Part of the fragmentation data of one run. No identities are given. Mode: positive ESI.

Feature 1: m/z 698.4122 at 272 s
Ion m/z	height
89.0545	6
121.0609	4
133.0872	8
163.0708	4
166.0862	6
247.2034	4
267.1765	8
291.2317	6
311.2031	7
321.2474	4
331.1786	4
333.7124	4
335.1706	3
352.7516	4
353.1769	14
365.1363	8
393.2121	4
399.1782	23
407.2078	5
495.2642	7
638.3871	5
649.8453	4
655.5518	4
675.0605	4
677.2930	4
679.4050	4
681.3098	3
690.7465	7
695.1041	5
695.3420	9
695.4106	5
695.7143	4
696.0682	9
696.4177	11
696.7644	12
698.4096	100

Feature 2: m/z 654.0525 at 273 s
Ion m/z	height
87.0387	2
89.0527	4
121.0611	3
131.0645	2
133.0833	7
144.0627	2
146.0904	3
168.1060	2
177.1083	6
199.1274	2
210.1280	2
213.7913	2
221.1373	2
247.2066	3
273.2191	2
291.2305	4
292.1586	2
293.1701	2
335.1592	2
353.1780	5
355.2101	2
362.1342	2
365.1363	4
377.2411	2
391.2070	2
407.2019	3
451.2384	2
495.2610	5
610.0204	2
639.3680	2
647.0526	2
651.4357	2
652.0399	9
652.3848	13
654.0500	100

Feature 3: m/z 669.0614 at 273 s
Ion m/z	height
89.0536	6
124.0780	7
133.0859	3
163.0729	4
166.0869	5
177.1092	13
188.1024	4
235.7948	3
243.1490	3
247.2095	4
276.1531	3
283.1703	3
311.0604	3
311.2079	4
327.2532	5
355.2249	4
365.1358	14
367.8662	3
399.0744	3
407.2063	3
415.0858	4
469.1014	3
571.3223	3
600.6722	3
650.6818	3
665.3869	6
666.4025	6
666.7222	7
666.9161	5
667.0652	13
667.2942	3
667.4025	16
669.0613	100

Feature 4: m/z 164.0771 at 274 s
Ion m/z	height
105.0298	100
106.0332	11
164.0772	37

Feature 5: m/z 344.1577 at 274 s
Ion m/z	height
105.0300	12
163.0738	100
164.0770	10

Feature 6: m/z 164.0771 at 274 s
Ion m/z	height
105.0301	100
106.0326	11
164.0774	35

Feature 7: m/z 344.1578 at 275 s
Ion m/z	height
105.0299	14
163.0737	100
164.0771	10

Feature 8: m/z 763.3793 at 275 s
Ion m/z	height
321.1442	5
365.1364	10
366.1401	2
421.2337	100
422.2377	21
423.2390	3

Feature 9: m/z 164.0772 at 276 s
Ion m/z	height
105.0297	100
106.0329	7
164.0767	29

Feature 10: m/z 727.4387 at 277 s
Ion m/z	height
87.0395	1
89.0556	3
117.0863	1
124.0786	1
127.1444	1
133.0840	4
155.0978	1
165.0900	1
166.0893	1
168.1049	1
175.0955	1
177.1109	4
199.1248	2
209.1164	1
219.1224	1
221.1389	4
243.1507	1
247.2053	1
265.1644	2
291.2336	2
292.2350	1
309.1871	1
335.2612	1
355.2319	1
407.2080	1
694.4301	1
695.4312	1
716.4477	1
716.9457	1
717.4483	1
724.4252	3
724.9543	11
725.4581	10
727.4347	100

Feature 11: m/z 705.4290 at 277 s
Ion m/z	height
365.1370	100
366.1397	19
702.9371	2
705.4217	33

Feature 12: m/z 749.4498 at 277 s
Ion m/z	height
85.0969	1
89.0548	2
124.0791	1
133.0840	4
144.0732	1
165.0913	1
166.0881	2
175.0939	1
177.1114	3
188.1021	1
199.1278	1
210.1199	1
221.1378	2
243.1515	2
247.2002	1
254.1414	1
265.1617	1
266.1690	1
276.1605	1
287.6812	1
291.2332	2
311.2008	1
363.1735	1
365.1352	1
407.2055	1
451.2286	1
573.8461	1
707.2990	1
716.4462	2
716.9471	2
738.4509	1
738.9456	1
746.4437	2
746.9693	12
747.4688	10
749.4477	100

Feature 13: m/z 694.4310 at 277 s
Ion m/z	height
85.0966	30
89.0552	32
133.0826	100
144.0734	40
165.0882	18
166.0881	41
175.0924	19
177.1102	65
188.1026	60
210.1171	49
221.1379	30
232.1275	35
247.2057	27
254.1414	39
276.1558	20
289.1920	24
291.2293	58
292.2361	17
311.2008	40
311.7078	20
333.2168	25
335.2611	17
355.2321	24
363.1779	17
377.2403	18
407.2064	44
451.2278	44
495.2608	39
496.2606	18
631.3638	26
677.3148	16
691.3978	72
691.4663	17
691.8970	72
692.4022	41
694.4337	86

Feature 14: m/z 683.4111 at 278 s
Ion m/z	height
85.0967	1
87.0394	1
89.0556	2
121.0616	1
124.0770	1
127.1478	1
131.0699	1
133.0837	5
134.0862	1
155.0975	1
165.0869	1
166.0886	1
168.1075	1
175.0923	1
177.1106	4
188.1012	1
199.1246	2
209.1189	1
221.1375	3
243.1542	2
247.2053	1
265.1678	1
291.2318	2
309.1876	1
333.2147	1
355.2343	1
365.1334	1
366.1389	1
407.2061	1
451.2332	1
672.4207	1
672.9211	1
680.3949	2
680.9294	9
681.4326	7
683.4089	100

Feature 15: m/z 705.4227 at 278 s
Ion m/z	height
85.0951	1
87.0411	1
89.0550	2
133.0825	3
144.0778	1
166.0877	1
175.0969	1
177.1110	3
188.1028	1
199.1242	1
210.1133	1
211.1301	1
221.1373	2
232.1272	1
243.1484	1
247.2086	1
265.1656	1
291.2346	1
298.1704	1
311.2013	1
333.2130	1
335.2619	1
355.2256	1
365.0836	1
365.1357	23
366.1398	5
367.1437	1
451.2278	1
672.4172	1
673.4201	1
694.4329	1
694.9265	1
702.4078	2
702.9432	10
703.4446	8
705.4209	100

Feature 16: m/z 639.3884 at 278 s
Ion m/z	height
85.0977	2
89.0558	4
102.0632	1
121.0624	1
127.1470	1
133.0838	6
144.0757	1
146.0934	1
155.0972	1
165.0899	1
166.0899	1
175.0922	1
177.1120	4
199.1255	2
210.1179	1
221.1384	3
243.1508	1
247.2076	2
265.1646	1
273.2244	1
291.2324	2
339.1585	1
451.2307	1
628.3895	1
628.8967	1
636.3734	3
636.9015	5
637.4023	3
639.3824	100

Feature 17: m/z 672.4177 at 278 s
Ion m/z	height
85.0975	26
87.0387	18
89.0553	81
127.1428	20
133.0837	100
144.0761	43
166.0892	24
175.0916	20
177.1092	74
188.1004	18
203.1187	15
210.1144	64
221.1410	20
232.1312	33
247.2039	18
254.1422	47
265.1697	22
276.1551	41
291.2311	71
311.2032	24
311.7065	16
333.2232	27
335.2582	17
355.2312	25
371.1590	16
377.2450	23
407.2058	30
451.2309	43
609.8595	16
639.8885	26
668.8882	34
669.3834	100
669.8823	74
670.3917	35
670.8679	16
672.4117	26

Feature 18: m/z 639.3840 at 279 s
Ion m/z	height
85.0972	1
87.0403	1
89.0555	3
124.0786	1
131.0673	1
133.0833	4
144.0744	1
146.0894	1
155.0980	1
165.0897	1
166.0865	1
177.1122	4
188.1016	1
199.1229	1
209.1159	1
210.1165	1
221.1375	3
232.1296	1
243.1481	1
247.2065	1
265.1657	1
291.2328	2
292.2343	1
309.1893	1
335.2614	1
339.1607	1
451.2319	1
606.3810	1
628.3929	2
628.8986	1
636.3770	2
636.9031	7
637.4052	5
639.3830	100

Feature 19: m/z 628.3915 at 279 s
Ion m/z	height
85.0963	23
87.0401	33
89.0556	73
131.0666	15
133.0830	88
144.0729	32
166.0900	45
175.0943	14
177.1119	46
188.1056	51
210.1168	23
221.1364	20
232.1282	47
247.2065	33
254.1411	44
273.2229	19
289.1916	22
291.2311	41
301.2692	14
311.2056	17
333.2166	48
335.2613	16
355.7283	18
363.1819	28
407.2057	25
427.3519	14
445.3619	23
451.2289	27
495.2602	33
539.2830	21
595.3598	27
603.3362	20
624.8626	15
625.3610	100
625.8644	30
626.3657	23

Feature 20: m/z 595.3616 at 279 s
Ion m/z	height
89.0549	4
117.0860	1
121.0635	1
124.0781	1
133.0833	5
144.0749	1
155.0967	1
165.0894	1
166.0900	1
175.0973	1
177.1096	4
199.1237	1
210.1162	1
221.1381	2
243.1523	1
247.2056	1
265.1625	1
291.2304	2
335.2614	1
451.2353	1
584.3640	1
584.8676	1
592.3466	2
592.8738	4
593.3752	3
595.3560	100

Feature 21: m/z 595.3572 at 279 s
Ion m/z	height
85.0978	1
87.0406	1
89.0553	2
102.0651	1
121.0608	1
124.0749	1
133.0834	4
146.0930	1
147.0771	1
155.0975	1
165.0899	1
166.0877	1
175.0948	1
177.1105	4
188.1011	1
199.1248	1
210.1153	1
221.1369	2
243.1535	1
247.2049	1
254.1448	1
265.1626	1
291.2318	2
584.3596	1
584.8703	2
592.3486	2
592.8763	4
593.3777	5
595.3572	100

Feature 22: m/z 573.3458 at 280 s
Ion m/z	height
85.0972	1
89.0542	2
102.0644	1
121.0626	1
133.0834	3
144.0776	1
147.0753	1
155.0971	2
165.0893	2
166.0887	1
177.1115	4
188.1015	1
199.1288	1
209.1152	1
210.1172	1
221.1388	3
232.1286	1
243.1545	1
247.2065	1
265.1640	1
291.2341	2
311.2038	1
365.1345	1
377.2359	1
499.2820	1
499.7865	1
562.3451	1
562.8535	1
570.3344	2
570.6726	1
570.8402	2
571.0026	1
571.3628	2
571.6715	1
573.3440	100

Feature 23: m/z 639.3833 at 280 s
Ion m/z	height
89.0561	1
121.0630	1
124.0782	2
127.1448	2
133.0823	5
146.1054	1
155.0983	1
165.0881	1
177.1121	3
199.1233	1
210.1196	1
221.1368	2
227.1987	1
232.1304	1
243.1541	2
247.2060	2
254.1418	1
265.1691	2
287.1645	1
289.1908	1
291.2334	2
323.2224	1
333.2224	1
339.1596	1
365.1330	1
407.2051	1
451.2308	1
576.3585	1
628.3889	1
628.8964	1
635.4350	1
636.3658	2
636.4348	5
636.9039	3
637.4088	5
639.3829	100

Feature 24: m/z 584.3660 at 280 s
Ion m/z	height
85.0964	18
89.0560	60
133.0842	55
144.0768	20
165.0904	8
166.0900	23
175.0937	11
177.1115	26
188.1048	26
210.1209	11
221.1376	14
232.1297	16
247.2058	11
267.1732	9
270.1452	8
276.1610	11
283.1782	11
291.2298	16
298.1645	10
311.2010	16
333.2130	20
363.1814	11
407.2051	11
415.2565	16
451.2333	16
495.2622	14
521.7998	12
551.8343	11
559.3121	7
581.3301	100
581.8309	28
582.3300	46
582.8418	7

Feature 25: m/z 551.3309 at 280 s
Ion m/z	height
85.0958	1
87.0400	1
89.0552	2
121.0612	1
124.0775	1
131.0667	1
133.0834	4
144.0761	1
146.0917	1
155.0972	2
165.0863	1
166.0885	1
175.0950	1
177.1127	4
188.1033	1
199.1235	2
210.1201	1
221.1370	1
232.1308	1
243.1541	1
247.2081	1
289.1886	1
291.2300	1
407.2068	1
477.7769	1
540.3353	1
540.8400	1
548.3225	3
548.3868	2
548.8405	2
549.3451	3
551.3296	100

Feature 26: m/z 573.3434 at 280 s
Ion m/z	height
85.0962	1
89.0556	1
102.0648	1
121.0589	1
124.0767	1
131.0641	1
133.0842	4
134.0855	1
144.0759	1
155.0979	1
165.0879	1
166.0898	1
173.0758	1
177.1124	3
188.1018	1
199.1278	1
210.1138	1
221.1349	1
232.1302	1
247.2048	2
291.2281	2
293.2076	1
311.7044	1
365.1325	1
407.2057	1
499.2828	1
562.8489	1
570.2219	1
570.3392	3
570.6743	2
570.8355	1
570.8604	2
571.0042	1
571.3367	4
571.8389	1
573.3428	100

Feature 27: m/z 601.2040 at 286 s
Ion m/z	height
89.0533	1
133.0855	2
177.1134	1
221.1400	2
233.0796	5
234.0812	1
319.2219	1
363.2453	1
365.1371	1
381.0938	6
382.0989	2
409.1242	1
422.3637	1
425.3434	1
454.7947	1
479.1737	1
480.1594	1
517.3697	1
518.3729	3
519.3752	1
583.4518	2
584.4473	1
591.3747	1
597.3765	1
598.3957	2
599.2208	1
599.3181	1
599.3558	1
599.4057	1
601.2045	100

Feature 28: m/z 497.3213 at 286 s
Ion m/z	height
87.0370	1
89.0554	8
99.1130	1
113.1274	1
124.0747	1
127.1438	1
133.0827	9
166.0873	1
170.2014	1
175.0982	1
177.1091	5
178.1171	1
199.1238	2
210.1137	1
219.1188	1
221.1283	1
232.1280	1
257.2480	1
265.1591	1
298.1720	1
327.1974	1
345.2436	1
373.1757	1
395.2360	1
463.2588	1
494.3129	5
494.8216	2
495.3192	2
495.3871	2
497.3192	100

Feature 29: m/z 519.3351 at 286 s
Ion m/z	height
133.0828	3
517.3719	100
519.3327	56

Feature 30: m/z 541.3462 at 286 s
Ion m/z	height
85.0949	1
89.0557	5
99.1135	2
113.1345	1
117.0884	1
124.0777	1
133.0839	7
166.0903	2
169.1939	1
175.0938	1
177.1112	5
188.1000	1
213.2251	1
221.1383	1
225.0067	1
232.1331	1
254.1394	1
257.2505	1
265.1616	1
279.2111	1
298.1735	1
301.2232	1
301.7212	1
361.2377	1
371.2381	1
439.2527	2
499.0732	1
530.3537	3
538.3314	3
538.8345	2
539.3626	3
539.4158	4
541.3450	100

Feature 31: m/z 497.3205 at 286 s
Ion m/z	height
80.0494	1
85.0948	2
89.0557	5
99.1125	1
113.1271	2
117.0876	1
124.0799	2
131.0687	1
133.0831	6
134.0879	1
144.0750	1
166.0875	1
177.1124	4
178.1113	1
199.1246	2
210.1179	1
213.2267	1
221.1461	1
243.1539	1
279.2004	1
326.2235	1
327.2052	1
334.2285	1
395.2348	1
486.8250	1
494.3105	3
494.8158	3
495.2365	1
495.2711	1
495.3225	1
495.3978	2
497.3201	100

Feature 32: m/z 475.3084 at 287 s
Ion m/z	height
133.0837	2
473.3460	100
475.3063	69

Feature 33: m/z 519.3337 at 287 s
Ion m/z	height
89.0555	2
133.0829	4
177.1096	2
516.8187	2
517.3715	100
519.3343	79

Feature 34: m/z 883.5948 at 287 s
Ion m/z	height
879.6378	2
880.5305	1
880.6523	1
881.4960	1
881.5531	1
883.5944	100

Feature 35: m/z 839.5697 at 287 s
Ion m/z	height
835.6135	1
836.6174	1
837.5508	1
839.5692	100

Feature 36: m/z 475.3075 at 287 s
Ion m/z	height
89.0554	3
133.0839	5
177.1118	3
472.2938	2
472.7998	2
473.3452	81
475.3076	100

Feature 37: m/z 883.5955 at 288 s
Ion m/z	height
133.0833	1
879.6451	2
880.6552	1
883.5953	100

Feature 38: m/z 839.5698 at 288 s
Ion m/z	height
835.6206	1
836.6146	1
839.5695	100

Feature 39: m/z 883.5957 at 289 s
Ion m/z	height
879.6375	1
880.6256	1
881.5755	1
883.5953	100

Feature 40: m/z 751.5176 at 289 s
Ion m/z	height
751.3878	2
751.5173	100

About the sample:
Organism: Homo sapiens
MS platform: maXis
Study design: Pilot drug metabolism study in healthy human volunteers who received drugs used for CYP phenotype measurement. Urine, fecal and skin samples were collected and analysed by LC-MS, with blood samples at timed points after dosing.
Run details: material: skin; clinical group: healthy
Data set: DrugMetabolism
